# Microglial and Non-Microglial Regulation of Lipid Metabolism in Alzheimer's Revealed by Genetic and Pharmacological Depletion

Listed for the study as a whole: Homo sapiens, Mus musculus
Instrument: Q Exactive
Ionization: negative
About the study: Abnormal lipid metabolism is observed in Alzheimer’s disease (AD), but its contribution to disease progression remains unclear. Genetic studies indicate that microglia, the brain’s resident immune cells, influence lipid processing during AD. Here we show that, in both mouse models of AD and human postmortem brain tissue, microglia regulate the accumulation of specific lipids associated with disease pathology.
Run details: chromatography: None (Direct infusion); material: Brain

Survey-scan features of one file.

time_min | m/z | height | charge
1.37 | 638.949 | 5.8e4 | -
1.37 | 808.927 | 5.5e4 | -
1.37 | 631.485 | 5.2e4 | -
1.37 | 586.957 | 4.7e4 | -
1.37 | 758.566 | 4.4e4 | -
1.37 | 685.587 | 4.2e4 | -
1.37 | 791.596 | 4.0e4 | -
1.37 | 725.526 | 3.4e4 | -
1.38 | 781.569 | 5.8e4 | -
1.38 | 599.317 | 4.5e4 | -
1.38 | 641.525 | 4.5e4 | -
1.39 | 868.540 | 4.4e4 | -
1.39 | 702.531 | 4.4e4 | -
1.39 | 776.519 | 3.2e4 | -
1.40 | 572.478 | 5.6e4 | -
1.40 | 753.559 | 5.5e4 | -
1.40 | 741.499 | 4.9e4 | -
1.40 | 715.565 | 4.8e4 | -
1.40 | 866.515 | 4.4e4 | -
1.40 | 878.635 | 3.8e4 | -
1.40 | 633.501 | 3.4e4 | -
1.40 | 736.947 | 3.0e4 | -
1.40 | 835.576 | 4.9e4 | -
1.40 | 889.668 | 4.4e4 | -
1.40 | 819.571 | 4.1e4 | -
1.40 | 698.509 | 3.6e4 | -
1.41 | 892.529 | 4.9e4 | -
1.41 | 567.443 | 4.4e4 | -
1.41 | 851.653 | 4.3e4 | -
1.41 | 802.494 | 2.7e4 | -
1.42 | 770.424 | 5.1e4 | -
1.42 | 676.944 | 5.1e4 | -
1.43 | 913.576 | 5.0e4 | -
1.43 | 932.492 | 4.6e4 | -
1.44 | 814.514 | 5.4e4 | -
1.44 | 902.599 | 4.9e4 | -
1.44 | 808.543 | 4.9e4 | -
1.45 | 925.921 | 5.0e4 | -
1.45 | 843.589 | 4.3e4 | -
1.45 | 876.524 | 4.0e4 | -
1.45 | 865.568 | 4.0e4 | -
1.45 | 903.638 | 3.7e4 | -
1.45 | 566.951 | 3.6e4 | -
1.45 | 810.557 | 3.5e4 | -
1.46 | 893.650 | 3.8e4 | -
1.46 | 655.504 | 3.8e4 | -
1.46 | 848.540 | 3.4e4 | -
1.46 | 565.366 | 3.2e4 | -
1.46 | 736.437 | 4.9e4 | -
1.46 | 654.556 | 4.7e4 | -
1.47 | 701.508 | 5.7e4 | -
1.47 | 875.607 | 4.2e4 | -
1.47 | 860.937 | 3.8e4 | -
1.47 | 533.234 | 3.3e4 | -
1.48 | 824.540 | 4.0e4 | -
1.48 | 537.265 | 3.9e4 | -
1.48 | 658.433 | 3.6e4 | -
1.49 | 632.507 | 3.8e4 | -
1.49 | 814.719 | 3.4e4 | -
1.49 | 865.621 | 3.1e4 | -
1.50 | 510.455 | 4.3e4 | -
1.50 | 660.445 | 4.3e4 | -
1.50 | 714.504 | 3.2e4 | -
1.51 | 726.453 | 5.2e4 | -
1.51 | 626.525 | 4.8e4 | -
1.51 | 676.439 | 4.1e4 | -
1.51 | 726.941 | 3.7e4 | -
1.52 | 886.504 | 5.7e4 | -
1.52 | 610.448 | 4.4e4 | -
1.52 | 715.564 | 4.1e4 | -
1.53 | 658.430 | 5.0e4 | -
1.53 | 567.947 | 4.8e4 | -
1.53 | 758.566 | 4.4e4 | -
1.53 | 858.923 | 5.0e4 | -
1.53 | 865.567 | 4.2e4 | -
1.53 | 781.568 | 3.8e4 | -
1.54 | 560.451 | 5.5e4 | -
1.54 | 591.400 | 5.1e4 | -
1.54 | 558.952 | 4.4e4 | -
1.54 | 579.445 | 3.9e4 | -
1.54 | 597.426 | 3.5e4 | -
1.54 | 941.800 | 3.4e4 | -
1.55 | 808.544 | 4.3e4 | -
1.55 | 631.541 | 4.0e4 | -
1.55 | 890.680 | 3.7e4 | -
1.55 | 632.445 | 3.6e4 | -
1.56 | 746.556 | 5.3e4 | -
1.56 | 975.917 | 4.9e4 | -
1.56 | 593.447 | 4.2e4 | -
1.56 | 684.471 | 4.0e4 | -
1.56 | 545.318 | 3.9e4 | -
1.56 | 701.509 | 3.6e4 | -
1.56 | 916.506 | 3.1e4 | -
1.57 | 676.944 | 5.1e4 | -
1.57 | 531.302 | 4.2e4 | -
1.57 | 814.719 | 3.9e4 | -
1.57 | 820.639 | 3.4e4 | -
1.57 | 926.423 | 3.1e4 | -
1.58 | 958.916 | 5.7e4 | -
1.58 | 736.947 | 3.2e4 | -
1.59 | 525.957 | 3.6e4 | -
1.60 | 821.932 | 4.1e4 | -
1.60 | 809.933 | 3.9e4 | -
1.60 | 953.835 | 3.6e4 | -
1.60 | 820.849 | 5.3e4 | -
1.61 | 925.921 | 5.0e4 | -
1.61 | 633.501 | 4.0e4 | -
1.61 | 836.923 | 4.0e4 | -
1.61 | 693.442 | 3.9e4 | -
1.61 | 702.961 | 3.5e4 | -
1.61 | 534.952 | 3.4e4 | -
1.62 | 826.935 | 4.0e4 | -
1.62 | 780.580 | 3.9e4 | -
1.62 | 783.568 | 3.9e4 | -
1.62 | 740.513 | 3.4e4 | -
1.62 | 680.571 | 2.7e4 | -
1.63 | 641.945 | 3.3e4 | -
1.63 | 506.322 | 2.9e4 | -
1.64 | 643.444 | 3.7e4 | -
1.64 | 684.955 | 3.1e4 | -
1.64 | 599.317 | 2.4e4 | -
1.65 | 877.668 | 3.9e4 | -
1.66 | 889.668 | 4.2e4 | -
1.66 | 916.650 | 4.1e4 | -
1.66 | 760.483 | 4.0e4 | -
1.66 | 824.540 | 4.0e4 | -
1.66 | 791.596 | 3.9e4 | -
1.66 | 822.629 | 2.8e4 | -
1.67 | 628.379 | 4.0e4 | -
1.67 | 881.617 | 3.8e4 | -
1.67 | 851.570 | 3.7e4 | -
1.67 | 752.532 | 2.6e4 | -
1.67 | 835.575 | 3.6e4 | -
1.67 | 565.366 | 3.0e4 | -
1.69 | 851.522 | 3.3e4 | -
1.69 | 659.516 | 3.2e4 | -
1.70 | 784.440 | 4.5e4 | -
1.71 | 785.486 | 5.9e4 | -
1.71 | 807.569 | 3.6e4 | -
1.72 | 855.933 | 4.8e4 | -
1.72 | 741.500 | 3.8e4 | -
1.72 | 836.940 | 3.5e4 | -
1.72 | 660.445 | 3.4e4 | -
1.72 | 502.975 | 3.4e4 | -
1.72 | 611.093 | 3.1e4 | -
1.73 | 759.936 | 5.1e4 | -
1.73 | 932.492 | 4.6e4 | -
1.73 | 754.512 | 4.5e4 | -
1.73 | 892.530 | 4.0e4 | -
1.73 | 874.649 | 3.6e4 | -
1.73 | 726.941 | 3.3e4 | -
1.73 | 913.575 | 3.1e4 | -
1.73 | 597.426 | 3.0e4 | -
1.73 | 543.451 | 3.0e4 | -
1.74 | 876.524 | 4.9e4 | -
1.74 | 849.593 | 4.6e4 | -
1.74 | 746.557 | 4.5e4 | -
1.74 | 520.965 | 4.2e4 | -
1.74 | 770.949 | 3.5e4 | -
1.74 | 776.938 | 3.3e4 | -
1.74 | 746.408 | 3.3e4 | -
1.74 | 720.952 | 3.2e4 | -
1.74 | 738.537 | 2.6e4 | -
1.74 | 838.935 | 5.4e4 | -
1.74 | 670.955 | 3.9e4 | -
1.74 | 579.445 | 3.7e4 | -
1.74 | 725.527 | 3.2e4 | -
1.74 | 632.507 | 3.1e4 | -
1.74 | 849.572 | 3.1e4 | -
1.75 | 818.579 | 4.0e4 | -
1.75 | 602.968 | 3.5e4 | -
1.75 | 654.556 | 3.0e4 | -
1.75 | 857.535 | 2.7e4 | -
1.76 | 786.943 | 5.9e4 | -
1.76 | 575.944 | 4.2e4 | -
1.76 | 753.559 | 3.8e4 | -
1.76 | 822.630 | 2.7e4 | -
1.77 | 877.669 | 3.7e4 | -
1.77 | 633.501 | 3.1e4 | -
1.78 | 625.941 | 5.1e4 | -
1.79 | 938.928 | 3.3e4 | -
1.79 | 570.946 | 2.7e4 | -
1.79 | 591.399 | 2.5e4 | -
1.80 | 814.515 | 3.9e4 | -
1.81 | 802.955 | 3.0e4 | -
1.81 | 776.495 | 3.1e4 | -
1.83 | 988.924 | 4.8e4 | -
1.83 | 860.937 | 4.2e4 | -
1.83 | 910.934 | 4.1e4 | -
1.83 | 902.931 | 3.5e4 | -
1.83 | 721.940 | 3.1e4 | -
1.84 | 808.928 | 5.3e4 | -
1.84 | 834.944 | 4.9e4 | -
1.84 | 819.609 | 3.6e4 | -
1.85 | 861.544 | 3.9e4 | -
1.85 | 534.952 | 3.6e4 | -
1.85 | 626.525 | 3.3e4 | -
1.86 | 953.834 | 3.1e4 | -
1.88 | 872.517 | 3.0e4 | -
1.88 | 851.570 | 2.7e4 | -
